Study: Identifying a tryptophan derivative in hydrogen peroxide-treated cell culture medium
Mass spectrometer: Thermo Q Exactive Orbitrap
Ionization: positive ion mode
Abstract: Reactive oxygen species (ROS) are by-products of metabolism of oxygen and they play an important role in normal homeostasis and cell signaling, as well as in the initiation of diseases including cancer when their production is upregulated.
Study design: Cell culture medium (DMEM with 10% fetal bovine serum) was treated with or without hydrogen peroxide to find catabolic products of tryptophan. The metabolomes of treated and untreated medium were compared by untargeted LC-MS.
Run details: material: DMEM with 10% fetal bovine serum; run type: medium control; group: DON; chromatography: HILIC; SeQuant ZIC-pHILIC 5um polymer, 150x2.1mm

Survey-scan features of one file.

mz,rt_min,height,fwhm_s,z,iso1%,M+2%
403.0268,24.44,7.0e4,29,-,-,-
186.9356,24.44,6.9e4,48,-,-,-
532.8313,24.44,6.6e4,12,-,-,-
248.9302,24.44,6.3e4,16,-,-,-
433.8813,24.44,4.8e4,16,-,-,-
292.8749,24.44,4.2e4,23,-,-,-
581.8367,24.47,5.2e5,40,-,-,-
541.8181,24.47,4.7e5,38,-,-,-
764.7372,24.47,4.5e5,38,-,-,-
928.7565,24.47,4.2e5,28,1,22,-
844.7739,24.47,3.8e5,37,-,-,-
885.2937,24.47,3.8e5,34,-,-,-
209.9718,24.47,3.7e5,47,-,-,-
791.7917,24.47,3.6e5,31,-,-,-
917.7647,24.47,3.5e5,26,1,17,-
320.9031,24.47,3.5e5,47,-,-,-
594.8002,24.47,3.4e5,24,-,-,-
561.8275,24.47,3.4e5,40,-,-,-
170.9498,24.47,3.2e5,51,-,-,-
748.3300,24.47,3.2e5,35,-,-,-
466.8408,24.47,2.7e5,41,-,-,-
718.8321,24.47,2.6e5,40,-,-,-
718.8009,24.47,2.6e5,37,-,-,-
959.7552,24.47,2.5e5,30,1,17,-
612.8684,24.47,2.4e5,45,-,-,-
443.9029,24.47,2.2e5,45,-,-,-
488.8678,24.47,2.1e5,45,-,-,-
740.7828,24.47,1.9e5,27,-,-,-
939.7466,24.47,1.8e5,25,-,-,-
771.7826,24.47,1.8e5,42,-,-,-
823.2938,24.47,1.8e5,26,-,-,-
625.8008,24.47,1.7e5,20,-,-,-
888.7377,24.47,1.5e5,26,1,68,-
509.8490,24.47,1.5e5,43,-,-,-
958.7858,24.47,1.4e5,30,-,-,-
897.7544,24.47,1.4e5,34,-,-,-
970.7785,24.47,1.3e5,24,-,-,-
976.6661,24.47,1.3e5,27,-,-,-
560.3566,24.47,1.3e5,25,-,-,-
444.8723,24.47,1.2e5,36,-,-,-
